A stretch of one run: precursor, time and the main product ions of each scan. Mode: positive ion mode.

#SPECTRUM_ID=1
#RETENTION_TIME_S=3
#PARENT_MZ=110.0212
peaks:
55.9342|29
72.9365|20
77.9987|5
81.9373|7
86.0059|10
87.0038|100
88.0037|5
90.9475|46
96.0089|63
97.0089|7
99.9481|62
100.9451|8
106.0133|7
110.0195|8

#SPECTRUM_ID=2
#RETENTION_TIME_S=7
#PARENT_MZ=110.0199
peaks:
55.9346|38
72.9372|18
77.9979|10
81.9372|5
86.0063|7
87.0037|100
88.0044|10
90.9475|24
96.0092|71
99.0136|6
99.9477|72
105.0143|7
106.0132|6
110.0191|9

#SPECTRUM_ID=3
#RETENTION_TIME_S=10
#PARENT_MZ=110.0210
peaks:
55.9340|36
57.9346|7
72.9369|26
77.9985|21
81.9385|11
86.0048|16
87.0040|100
88.0037|8
90.9470|35
96.0087|93
97.0084|10
99.9477|70
106.0156|11
110.0185|13

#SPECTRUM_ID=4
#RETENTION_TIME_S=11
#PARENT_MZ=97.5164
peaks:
55.9339|75
56.9422|7
57.9342|10
60.9876|8
72.9371|67
77.0017|9
77.9991|15
81.9367|23
82.9967|8
87.0030|94
88.9541|10
90.9473|100
91.9455|7
96.0087|63

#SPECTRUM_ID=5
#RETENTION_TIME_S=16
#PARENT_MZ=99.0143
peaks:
55.9340|93
56.9387|8
62.9898|7
72.9358|27
78.0009|7
81.9369|10
84.0006|6
87.0036|100
88.0062|8
88.9511|11
90.9475|67
95.0093|14
96.0090|55
97.0070|11

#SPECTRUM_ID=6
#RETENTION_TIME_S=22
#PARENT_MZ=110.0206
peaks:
55.9340|25
72.9372|15
77.9981|7
81.9373|7
86.0058|8
87.0037|100
90.9474|24
95.0102|9
96.0092|76
97.0102|9
97.9532|11
98.0072|7
99.9477|76
110.0191|8

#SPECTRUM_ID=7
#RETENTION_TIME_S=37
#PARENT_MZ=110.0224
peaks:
55.9343|28
57.9341|7
72.9371|10
77.9978|7
86.0057|9
87.0036|100
90.9483|33
96.0093|54
97.0089|9
99.9478|63
100.9478|8
105.0132|11
106.0141|10
110.0201|8

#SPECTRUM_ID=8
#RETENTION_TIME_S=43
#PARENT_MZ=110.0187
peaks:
55.9345|30
72.9364|19
86.0062|8
87.0036|100
90.9472|24
93.0082|6
95.0108|7
96.0087|55
97.0088|13
99.0135|6
99.9473|64
105.0140|5
106.0126|6
110.0209|5

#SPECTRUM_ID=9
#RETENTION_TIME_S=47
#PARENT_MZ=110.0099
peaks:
55.9347|15
57.9347|8
72.9376|18
77.9985|8
87.0037|100
90.9473|25
96.0093|59
97.0090|7
97.9518|3
98.0124|6
99.0160|4
99.9478|45
105.0139|6
106.0161|5

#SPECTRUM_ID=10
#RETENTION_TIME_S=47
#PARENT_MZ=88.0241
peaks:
53.9409|11
53.9954|15
55.9347|100
72.9374|81
73.9439|15
81.9371|59

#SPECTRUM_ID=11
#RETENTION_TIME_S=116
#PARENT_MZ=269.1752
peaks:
115.0530|7
119.0851|7
125.0615|6
130.0295|6
159.9901|6
178.0861|10
189.0541|7
191.0184|6
198.0522|15
211.0371|6
228.1550|7
234.0761|10
251.1588|13
269.1719|100

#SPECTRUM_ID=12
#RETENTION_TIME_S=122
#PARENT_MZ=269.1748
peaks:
91.0549|7
95.0481|7
105.0729|11
132.0439|9
135.1160|8
147.1180|7
149.0352|6
151.0388|7
171.1158|7
201.9975|6
215.0026|8
235.0946|7
252.1596|7
269.1739|100

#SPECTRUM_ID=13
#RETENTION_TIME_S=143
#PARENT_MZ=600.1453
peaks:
290.0215|9
300.0061|8
318.0194|12
328.0002|7
346.0154|7
361.0519|9
364.0253|15
390.0022|100
391.0059|19
415.0959|7
431.0275|9
433.1050|37
434.1051|7
451.1150|7

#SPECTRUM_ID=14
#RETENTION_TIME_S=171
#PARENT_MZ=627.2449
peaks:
109.0633|5
109.1003|5
125.0592|7
127.0743|8
143.0693|17
359.0712|72
360.0746|14
361.0681|26
377.0802|31
379.0798|8
400.0980|11
591.2576|12
625.2386|6
627.2375|100

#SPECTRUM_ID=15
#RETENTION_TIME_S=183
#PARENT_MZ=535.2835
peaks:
143.0699|9
178.0494|4
189.1268|4
246.1322|4
267.1127|9
267.1558|17
268.1174|4
269.1353|4
276.1234|4
289.1389|17
291.1002|4
291.1559|100
292.1612|16
337.0213|4

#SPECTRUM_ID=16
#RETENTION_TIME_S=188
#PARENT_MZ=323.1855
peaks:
79.0225|63
81.0709|57
99.0805|57
117.0697|81
120.0795|60
123.0421|66
129.0708|48
131.0855|60
160.0461|55
179.0326|53
190.0524|34
245.1296|100
277.1212|54
316.1468|36

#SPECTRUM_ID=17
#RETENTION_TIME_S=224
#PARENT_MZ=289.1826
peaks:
55.0517|45
79.0517|100
91.0535|44
97.0644|51
104.0572|41
105.0707|69
109.0988|46
128.0621|63
141.0693|73
143.0720|72
145.0647|46
184.0743|39
189.1267|39
251.0873|41

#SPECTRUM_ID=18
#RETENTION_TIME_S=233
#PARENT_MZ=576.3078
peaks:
136.0613|12
280.1227|2
291.1599|2
364.2495|2
382.2587|3
390.2274|4
408.2372|4
409.2394|2
426.2485|17
427.2542|5
444.2598|39
445.2633|10
574.2839|2
576.3025|100

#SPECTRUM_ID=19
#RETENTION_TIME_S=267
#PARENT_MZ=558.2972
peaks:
131.0859|2
136.0614|56
137.0652|3
202.0699|2
214.1084|7
240.0875|2
259.1058|8
364.2452|1
382.2610|5
383.2619|2
408.2364|5
426.2484|37
427.2514|10
558.2911|100

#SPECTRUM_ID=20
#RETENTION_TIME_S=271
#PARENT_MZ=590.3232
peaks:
136.0617|7
202.0709|3
273.1203|1
341.0618|2
390.2283|6
391.2326|1
408.2346|2
422.2526|3
440.2639|16
441.2695|5
458.2747|34
459.2786|10
460.2818|2
590.3176|100

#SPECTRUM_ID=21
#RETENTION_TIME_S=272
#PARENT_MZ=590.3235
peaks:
136.0613|7
202.0724|2
280.1203|2
314.2145|2
390.2295|8
391.2319|2
408.2364|2
422.2556|3
440.2650|19
441.2688|6
458.2742|36
459.2785|11
460.2823|2
590.3174|100

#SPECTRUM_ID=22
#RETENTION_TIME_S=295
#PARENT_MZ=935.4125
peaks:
178.0490|54
179.0525|6
180.0664|5
234.1126|13
368.2244|7
370.2370|100
371.2408|28
385.2409|7
388.2480|45
389.2487|15
757.4763|17
758.4849|9
775.4900|37
776.4922|30

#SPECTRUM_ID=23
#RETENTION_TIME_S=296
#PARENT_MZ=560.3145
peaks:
136.0614|6
255.1136|4
283.1061|4
354.0643|4
355.0759|5
392.2491|4
410.2536|17
411.2640|4
428.2656|49
429.2668|15
430.2734|4
513.2665|3
558.2930|3
560.3063|100

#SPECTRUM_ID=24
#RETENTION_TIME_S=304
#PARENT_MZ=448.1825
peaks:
107.0844|17
108.0444|27
149.0694|14
177.0655|59
178.0511|27
178.0743|27
218.0800|13
222.0772|16
233.1266|26
296.0236|16
367.2386|100
368.2306|22
428.1948|13
446.2546|26

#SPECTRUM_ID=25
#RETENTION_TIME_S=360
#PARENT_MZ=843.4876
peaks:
386.2322|16
387.2350|4
412.2477|12
413.2508|3
456.2379|3
457.2394|2
458.2534|100
459.2563|29
460.2584|5
843.4775|7

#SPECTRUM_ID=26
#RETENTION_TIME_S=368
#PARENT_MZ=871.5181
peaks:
278.1024|2
384.2143|2
386.2316|4
456.2359|4
457.2377|2
468.2741|23
469.2772|9
470.2818|2
483.2863|3
484.2871|3
486.2843|100
487.2870|34
488.2901|6
871.5142|2

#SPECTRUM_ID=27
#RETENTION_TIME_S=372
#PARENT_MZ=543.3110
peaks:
189.1647|4
190.0510|6
386.2311|20
387.2403|9
392.2433|4
398.2316|100
399.2355|23
426.2269|54
427.2304|9
440.2804|4
525.2939|6
525.3367|4
541.2820|7
543.3059|64

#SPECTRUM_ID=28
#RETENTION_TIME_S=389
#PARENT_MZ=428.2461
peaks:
149.0699|6
150.0546|7
177.0655|42
178.0497|100
178.0729|42
179.0541|18
179.0753|9
180.0580|8
204.0674|5
367.2377|10
368.2216|9
384.2170|6
385.2198|32
386.2285|24

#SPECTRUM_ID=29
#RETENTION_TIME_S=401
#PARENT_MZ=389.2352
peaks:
122.0238|7
150.0551|14
161.0588|6
163.0386|21
178.0499|100
179.0540|17
190.0502|7
204.0655|7
234.1124|18
235.1163|5
246.1119|7
370.2357|11
371.2266|6
387.2343|10

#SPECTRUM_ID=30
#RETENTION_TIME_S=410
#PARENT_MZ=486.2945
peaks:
178.0502|5
190.0491|5
216.0649|6
232.0964|26
233.1031|18
260.0916|4
278.1055|3
440.2785|100
441.2815|26
442.2849|4
452.2781|8
468.2739|3
470.2880|21
471.2928|4

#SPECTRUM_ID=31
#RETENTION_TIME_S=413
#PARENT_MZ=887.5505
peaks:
178.0498|30
234.1112|8
368.2237|5
370.2361|72
371.2414|16
388.2479|39
389.2514|15
454.2942|25
455.2977|7
486.2839|4
500.3003|100
501.3023|41
502.3062|6
887.5400|7

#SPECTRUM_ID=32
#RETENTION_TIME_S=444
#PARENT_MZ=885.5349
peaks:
218.0820|3
244.0960|2
368.2210|29
369.2249|11
386.2316|17
387.2346|6
389.2323|5
454.2945|24
455.2968|7
498.2828|3
500.3000|100
501.3035|37
502.3067|8
885.5258|8

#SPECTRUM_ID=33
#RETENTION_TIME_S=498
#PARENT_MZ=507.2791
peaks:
156.0439|8
163.0381|100
164.0429|8
165.0515|7
189.1613|8
212.1120|6
253.0855|7
299.0906|9
353.2128|9
371.2206|86
372.2236|26
373.2310|5
505.2729|9
507.2718|47

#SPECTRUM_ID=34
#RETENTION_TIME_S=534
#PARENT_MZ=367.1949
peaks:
122.0234|9
135.0440|5
147.0442|6
150.0549|13
161.0595|8
163.0393|6
178.0497|100
189.0901|6
190.0493|14
204.0658|12
218.0809|5
232.0959|10
234.1130|18
302.1740|6

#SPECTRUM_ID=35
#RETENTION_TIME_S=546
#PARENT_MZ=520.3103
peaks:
91.0540|5
95.0855|3
189.1658|2
201.1622|2
237.0912|2
252.0999|3
280.0973|12
281.1041|13
282.1054|4
410.3451|2
422.3500|2
488.2789|100
489.2820|27
490.2854|7

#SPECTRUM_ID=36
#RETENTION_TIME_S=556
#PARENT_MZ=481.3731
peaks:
107.0859|77
109.1007|58
121.1019|79
135.1177|59
145.0991|54
161.1311|50
175.1509|66
177.0647|55
203.1764|55
244.1003|61
257.1170|49
272.0875|81
421.3406|100
422.3473|61

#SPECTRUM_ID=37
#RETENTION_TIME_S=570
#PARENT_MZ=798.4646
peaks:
178.0498|15
216.0658|14
218.0798|15
232.0969|10
244.0960|21
286.1461|6
300.1587|8
312.1596|5
368.2213|100
369.2238|35
413.2314|20
414.2279|5
722.4404|13
798.4592|9

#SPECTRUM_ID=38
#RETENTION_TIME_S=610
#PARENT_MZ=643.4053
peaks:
59.0488|73
95.0856|89
99.0800|41
107.0855|54
109.1015|47
121.1022|53
581.3965|48
582.4078|55
607.3738|97
608.3857|64
625.3933|100
626.3846|71
641.3513|44
643.4078|87

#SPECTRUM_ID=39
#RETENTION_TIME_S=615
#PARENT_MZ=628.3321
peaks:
97.1008|1
165.0556|4
187.1125|1
197.0939|2
215.1045|2
243.1013|100
244.1044|19
245.1086|2
386.2305|3
387.2378|1
626.3076|4
628.3268|36

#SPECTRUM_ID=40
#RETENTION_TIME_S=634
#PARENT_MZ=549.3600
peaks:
119.0841|4
133.0858|4
161.1314|4
167.1164|4
177.0531|4
177.1123|5
179.0710|5
189.1630|4
207.1721|4
483.2719|8
547.2420|7
547.3409|6
547.3890|4
549.3537|100

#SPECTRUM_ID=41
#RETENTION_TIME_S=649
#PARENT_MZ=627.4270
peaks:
121.0998|3
223.0642|5
225.0450|3
229.0495|3
285.0113|4
299.0627|6
355.0748|2
371.0994|8
372.1009|4
445.1219|4
446.1229|2
611.4068|3
625.3761|3
627.4208|100

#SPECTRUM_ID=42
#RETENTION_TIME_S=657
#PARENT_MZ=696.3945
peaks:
147.1162|10
165.0542|50
189.1633|9
231.1015|33
311.1648|100
312.1691|39
386.2323|69
476.2784|11
478.2961|42
479.3013|17
693.4720|9
694.3733|11
694.4360|21
696.3893|77

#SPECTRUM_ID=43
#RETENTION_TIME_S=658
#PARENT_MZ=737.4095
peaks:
163.0382|12
165.0536|4
243.1004|4
353.2102|100
354.2137|17
355.2171|5
368.2194|3
371.2221|12
529.2240|9
530.2261|3
703.4993|7
735.4340|3
735.5081|4
737.4032|33

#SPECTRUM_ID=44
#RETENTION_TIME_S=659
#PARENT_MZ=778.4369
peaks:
393.2032|40
393.2965|9
394.2074|11
408.2132|11
413.2322|10
413.2649|11
529.2186|26
588.3993|10
589.4047|9
610.3903|11
737.4011|100
738.4041|51
739.4073|11
778.4269|75

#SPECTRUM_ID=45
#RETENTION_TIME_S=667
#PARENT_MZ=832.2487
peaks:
147.0647|9
149.0448|22
167.0546|22
221.0837|13
225.0442|16
239.0959|48
281.0518|13
285.0072|11
299.0615|39
355.0697|61
356.0721|23
357.0663|13
359.0269|21
832.2396|100

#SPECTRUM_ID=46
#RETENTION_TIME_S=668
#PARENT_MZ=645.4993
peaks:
59.0479|4
81.0699|4
109.1000|5
115.0741|5
119.0863|4
121.1016|8
163.0381|5
189.0520|4
190.1693|4
377.3105|4
394.2350|4
643.3945|8
643.5322|6
645.4902|100

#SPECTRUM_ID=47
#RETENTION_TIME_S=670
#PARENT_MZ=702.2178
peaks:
223.0632|61
225.0415|22
266.9992|22
285.0076|43
297.0833|39
299.0632|29
355.0706|39
359.0302|35
371.0999|100
372.1027|48
373.0981|32
429.0873|39
445.1164|54
446.1189|38

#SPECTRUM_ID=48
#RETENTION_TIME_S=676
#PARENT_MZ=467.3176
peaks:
57.0710|2
133.0877|2
163.0246|1
339.2301|2
393.0921|2
418.1905|2
423.3256|2
440.7872|2
449.2934|2
465.3194|2
465.3446|2
465.3703|2
465.4289|2
467.3129|100

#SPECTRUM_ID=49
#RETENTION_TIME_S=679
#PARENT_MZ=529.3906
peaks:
91.0526|2
97.1012|3
107.9668|2
109.0665|2
109.1016|3
157.1021|2
245.1474|2
273.1458|4
345.2096|2
465.1593|2
511.4073|2
512.4024|2
527.3727|2
529.3859|100

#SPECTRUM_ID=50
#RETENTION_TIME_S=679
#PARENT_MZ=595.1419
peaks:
177.1118|9
207.0302|17
223.0626|27
225.0419|46
226.0453|11
281.0519|29
285.0115|17
297.0817|51
298.0834|13
299.0627|100
300.0635|35
301.0580|14
355.0701|49
356.0690|16

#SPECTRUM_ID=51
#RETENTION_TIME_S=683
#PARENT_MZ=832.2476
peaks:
149.0449|18
167.0557|19
221.0834|12
225.0424|17
239.0945|41
240.0945|10
281.0512|14
285.0095|13
299.0620|32
355.0691|69
356.0687|20
357.0657|12
359.0260|12
832.2394|100

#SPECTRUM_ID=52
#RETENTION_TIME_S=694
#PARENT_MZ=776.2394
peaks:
149.0458|18
167.0546|22
223.0641|33
285.0072|20
297.0811|20
299.0622|38
355.0674|40
359.0284|25
371.1005|100
372.1026|32
373.0988|22
445.1183|45
503.1042|16
519.1407|15

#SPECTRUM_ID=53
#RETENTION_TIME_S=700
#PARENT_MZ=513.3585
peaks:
128.1058|3
153.1278|3
162.0311|2
163.1498|3
170.1933|2
236.1551|6
449.3080|7
450.3105|5
470.3242|4
481.3309|29
482.3300|10
483.3296|5
511.3545|10
513.3547|100

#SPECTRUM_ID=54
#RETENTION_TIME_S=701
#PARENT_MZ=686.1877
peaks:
223.0635|64
225.0431|32
267.0004|20
281.0522|23
285.0098|42
297.0821|19
299.0645|64
355.0694|59
356.0691|36
371.1018|100
372.1028|34
373.0966|17
429.0858|22
686.1790|24

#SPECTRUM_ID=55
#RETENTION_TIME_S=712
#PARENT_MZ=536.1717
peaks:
73.0470|12
91.0571|12
147.0651|12
167.0540|33
239.0942|16
281.0507|21
299.0613|100
300.0613|20
301.0584|16
415.0349|22
503.1060|37
504.1051|21
505.1018|16
519.1356|25

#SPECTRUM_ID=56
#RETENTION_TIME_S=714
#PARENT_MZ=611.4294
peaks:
59.0491|1
173.1548|3
181.0699|1
187.9411|1
218.0409|1
233.1771|2
252.9528|1
355.0682|2
355.2171|2
592.4741|2
608.4308|1
609.4446|1
609.7440|4
611.4224|100

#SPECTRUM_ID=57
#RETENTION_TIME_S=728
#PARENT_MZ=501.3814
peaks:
135.0505|2
142.9803|2
145.9597|4
224.0652|2
226.9495|4
255.9302|2
337.9336|2
396.0908|2
411.3192|2
471.3389|3
472.1726|2
472.3557|3
499.3971|2
501.3748|100

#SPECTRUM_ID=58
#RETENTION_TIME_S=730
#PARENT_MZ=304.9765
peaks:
62.9818|4
83.0515|5
85.9950|8
91.0547|10
128.0646|4
129.9874|100
130.9566|5
130.9901|6
151.9688|7
171.0085|3
188.0322|4
204.1116|3
212.2400|3
303.1829|4

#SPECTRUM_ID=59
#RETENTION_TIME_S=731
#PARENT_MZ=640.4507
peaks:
97.1010|2
115.1101|3
129.9866|3
173.1561|2
214.1618|3
243.1788|2
272.2036|1
283.2645|2
423.0093|1
467.3683|2
637.9669|2
638.4728|4
638.6135|1
640.4434|100

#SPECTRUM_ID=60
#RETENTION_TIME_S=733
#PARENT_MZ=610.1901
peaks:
73.0469|24
91.0572|17
149.0442|17
167.0555|21
221.0838|14
239.0946|43
266.9988|12
281.0515|11
285.0099|37
299.0609|35
355.0698|95
356.0700|30
357.0678|19
610.1832|100

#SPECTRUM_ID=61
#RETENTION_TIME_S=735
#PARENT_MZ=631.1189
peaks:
129.9900|3
248.1667|2
404.1243|4
405.1269|3
516.2526|4
517.2550|3
598.3868|2
628.3737|11
628.4656|2
628.7651|3
629.0916|5
629.3762|9
629.4347|5
631.1133|100

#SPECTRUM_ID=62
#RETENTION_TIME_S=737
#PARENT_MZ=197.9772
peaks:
51.0219|7
62.9608|6
62.9816|58
85.9969|100
90.9735|9
104.0091|9
117.0198|9
127.0225|13
129.9889|61
142.0615|7
158.9662|7
168.0808|10
170.0941|10
182.0470|12

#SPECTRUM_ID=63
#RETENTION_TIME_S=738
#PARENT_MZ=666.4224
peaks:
129.9876|27
214.1551|3
236.9845|14
311.2963|6
343.9884|5
450.9772|3
648.4112|6
663.4468|4
663.4986|5
663.5807|3
664.3978|7
664.4756|3
664.5894|3
666.4135|100

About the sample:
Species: Stachybotrys
Mass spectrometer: Xevo G2 Q-Tof
Study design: Saprobic Stachybotrys fungi isolated from semi-arid regions of Brazil were cultured with different additives, likely to induce spirolactam/spirolactone metabolites. Each treatment has a matching blank (medium) sample.
Treatment: alanine
Dataset: Stachybotrys at
Accession: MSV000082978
